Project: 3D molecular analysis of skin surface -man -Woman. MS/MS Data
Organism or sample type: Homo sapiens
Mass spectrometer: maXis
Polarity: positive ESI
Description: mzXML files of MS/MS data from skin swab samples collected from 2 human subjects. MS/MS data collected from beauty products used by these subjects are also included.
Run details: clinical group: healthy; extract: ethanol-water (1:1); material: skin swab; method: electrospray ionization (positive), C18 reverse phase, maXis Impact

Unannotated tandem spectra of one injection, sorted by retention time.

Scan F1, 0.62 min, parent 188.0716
MAJOR, above 30% of base peak: 188.0738 / 146.0600 / 143.0747 / 144.0790 / 118.0632 / 112.0272. MODERATE, 10-30%: 145.0730 / 119.0687 / 128.0507 / 146.1127 / 171.0623 / 158.0677 / 91.0530 / 169.0484 / 128.9893 / 164.9772 / 171.1009 / 115.0574 / 116.0543 / 136.9445 / 142.9642 / 155.0597.

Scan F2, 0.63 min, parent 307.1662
MAJOR, above 30% of base peak: 219.1375 / 132.1032 / 175.0701 / 173.1352 / 147.0741 / 205.0283 / 288.1597 / 183.1194 / 290.1231 / 213.0412. MODERATE, 10-30%: 292.1639 / 174.1264 / 176.0706 / 289.1680 / 133.1035 / 150.9757 / 209.1206 / 76.9480 / 244.9325 / 245.1463 / 102.0502 / 261.1535.

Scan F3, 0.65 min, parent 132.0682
MAJOR, above 30% of base peak: 112.0288 / 103.0194 / 90.0153 / 113.0342 / 98.0946. MODERATE, 10-30%: 102.0160 / 117.0598 / 130.0129 / 112.9897 / 116.0693. MINOR, below 10%: 98.1084.

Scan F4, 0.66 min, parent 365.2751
MAJOR, above 30% of base peak: 160.1321 / 165.0922 / 205.0995 / 232.1795 / 323.9959 / 131.0667 / 232.1522 / 100.0732 / 256.1064 / 251.1653 / 272.0022 / 87.9392 / 247.0819 / 321.1330 / 258.0656 / 233.1539 / 312.8773 / 349.1284 / 349.3292 / 126.0543.

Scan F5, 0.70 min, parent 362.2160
MAJOR, above 30% of base peak: 232.0766 / 160.1388 / 250.0822 / 227.0382 / 296.0754 / 230.1162 / 254.1136 / 337.0824 / 232.1767 / 204.0750 / 325.2082 / 270.9172 / 113.8716 / 180.8928 / 282.1453 / 295.1208 / 232.1575 / 362.2155 / 94.0956 / 170.0566 / 197.9440 / 347.0198.

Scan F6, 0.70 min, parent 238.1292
MAJOR, above 30% of base peak: 189.9935 / 177.0054 / 158.9849 / 81.9768 / 199.0150 / 112.0294 / 221.2315 / 221.1871 / 100.9915 / 131.0043 / 95.0827 / 170.9854 / 177.9977 / 179.0214 / 227.1192 / 205.9870 / 219.0583 / 136.0657. MODERATE, 10-30%: 201.1064 / 133.0876 / 160.9532 / 181.0695.

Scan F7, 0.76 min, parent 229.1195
MAJOR, above 30% of base peak: 183.1134 / 209.0584 / 199.0037 / 116.0730 / 118.0868 / 83.0251. MODERATE, 10-30%: 120.0284 / 209.9764 / 134.1642 / 136.9773 / 170.0229 / 99.9682 / 181.0616 / 181.9947 / 189.9569 / 190.9512 / 203.1720 / 227.0851 / 205.9928 / 209.0895 / 141.9525 / 151.0371.

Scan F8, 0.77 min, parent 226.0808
MAJOR, above 30% of base peak: 199.0074 / 161.0468 / 131.0043 / 113.9651 / 207.0797 / 186.9572 / 197.0100 / 121.1035 / 154.9608 / 224.0377 / 100.9276 / 224.1181 / 166.0810 / 183.1105 / 209.1611 / 181.0006 / 182.9705. MODERATE, 10-30%: 137.0169 / 200.0299. MINOR, below 10%: 150.9881.

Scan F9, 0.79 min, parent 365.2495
MAJOR, above 30% of base peak: 232.1566 / 363.2049 / 151.0909 / 160.1321 / 345.2428 / 142.1209 / 206.1157 / 301.2171 / 275.1230 / 238.0078 / 229.0941 / 277.8730 / 349.1954 / 363.1784 / 218.8876 / 132.0653 / 218.1639 / 273.9195 / 315.2513 / 346.2604 / 277.0608. MODERATE, 10-30%: 277.9028.

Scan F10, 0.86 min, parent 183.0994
MAJOR, above 30% of base peak: 142.1469 / 183.0971 / 165.0873 / 166.0938 / 132.0290 / 124.0515 / 141.9606 / 81.9516 / 114.0543 / 155.1020 / 181.1681 / 125.0933 / 181.0739. MODERATE, 10-30%: 155.0277.

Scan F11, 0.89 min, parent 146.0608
MAJOR, above 30% of base peak: 120.1117 / 111.1011 / 129.1136 / 138.1210 / 98.0967 / 129.0541 / 130.1062 / 118.0699 / 100.0916. MODERATE, 10-30%: 126.9880 / 137.0542 / 101.0956 / 128.8403 / 129.8815 / 126.1193. MINOR, below 10%: 127.0710 / 119.1058.

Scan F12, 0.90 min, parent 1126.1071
MAJOR, above 30% of base peak: 205.0913 / 188.0645 / 241.1097 / 249.0602 / 735.7817 / 214.0565 / 837.9365 / 895.8849 / 517.4071 / 998.6376 / 527.6745. MODERATE, 10-30%: 198.1094 / 877.9920 / 922.0085 / 702.8729 / 766.7519 / 973.9073 / 936.7930 / 877.2551 / 549.4538 / 831.4280 / 151.9140.
